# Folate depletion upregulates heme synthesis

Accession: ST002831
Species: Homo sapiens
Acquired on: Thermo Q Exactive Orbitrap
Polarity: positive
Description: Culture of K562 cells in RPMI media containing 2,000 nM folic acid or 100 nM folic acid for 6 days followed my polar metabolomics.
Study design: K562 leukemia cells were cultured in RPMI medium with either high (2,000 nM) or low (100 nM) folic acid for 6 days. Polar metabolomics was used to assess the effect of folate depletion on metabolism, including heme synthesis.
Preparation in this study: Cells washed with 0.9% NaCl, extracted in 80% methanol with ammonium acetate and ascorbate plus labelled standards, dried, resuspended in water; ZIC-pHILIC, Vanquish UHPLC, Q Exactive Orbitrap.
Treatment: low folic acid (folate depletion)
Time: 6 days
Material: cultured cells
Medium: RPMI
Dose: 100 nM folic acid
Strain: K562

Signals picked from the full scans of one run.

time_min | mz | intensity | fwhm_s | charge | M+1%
1.65 | 790.571 | 1.5e6 | 15 | 1 | 64
1.65 | 772.620 | 1.5e6 | 19 | 1 | 55
1.65 | 856.584 | 1.5e6 | 13 | 1 | 68
1.65 | 830.569 | 1.5e6 | 13 | 1 | 63
1.65 | 818.605 | 1.4e6 | 11 | 1 | 46
1.65 | 279.159 | 1.4e6 | 13 | - | -
1.65 | 740.522 | 1.3e6 | 17 | 1 | 40
1.65 | 778.537 | 1.3e6 | 15 | 1 | 58
1.65 | 798.599 | 1.3e6 | 15 | 1 | 74
1.65 | 770.567 | 1.2e6 | 17 | 1 | 44
1.65 | 89.842 | 1.2e6 | 13 | - | -
1.65 | 742.537 | 1.2e6 | 17 | 1 | 41
1.65 | 840.645 | 1.1e6 | 17 | 1 | 53
1.65 | 858.599 | 1.1e6 | 13 | - | -
1.65 | 764.558 | 9.6e5 | 15 | 1 | 48
1.65 | 429.372 | 9.2e5 | 13 | - | -
1.65 | 820.621 | 9.1e5 | 15 | 1 | 60
1.65 | 722.511 | 8.6e5 | 15 | 1 | 54
1.65 | 820.584 | 7.5e5 | 13 | 1 | 61
1.65 | 822.599 | 7.2e5 | 15 | - | -
1.65 | 87.175 | 7.2e5 | 11 | - | -
1.65 | 89.618 | 6.8e5 | 13 | - | -
1.65 | 610.184 | 6.2e5 | 11 | - | -
1.65 | 738.507 | 5.9e5 | 15 | - | -
1.65 | 89.954 | 5.5e5 | 13 | - | -
1.65 | 842.660 | 5.5e5 | 24 | - | -
1.65 | 882.600 | 5.5e5 | 11 | - | -
1.65 | 87.623 | 5.5e5 | 9 | - | -
1.65 | 84.506 | 5.1e5 | 17 | - | -
1.65 | 81.618 | 4.8e5 | 9 | - | -
1.65 | 84.395 | 4.7e5 | 15 | - | -
1.65 | 92.732 | 4.7e5 | 11 | - | -
1.65 | 884.614 | 4.6e5 | 13 | - | -
1.65 | 90.066 | 4.6e5 | 15 | - | -
1.65 | 464.374 | 4.3e5 | 15 | - | -
1.65 | 89.617 | 4.1e5 | 13 | - | -
1.65 | 684.203 | 4.1e5 | 9 | - | -
1.65 | 369.352 | 4.1e5 | 17 | - | -
1.65 | 828.551 | 3.9e5 | 15 | - | -
1.65 | 818.569 | 3.6e5 | 13 | - | -
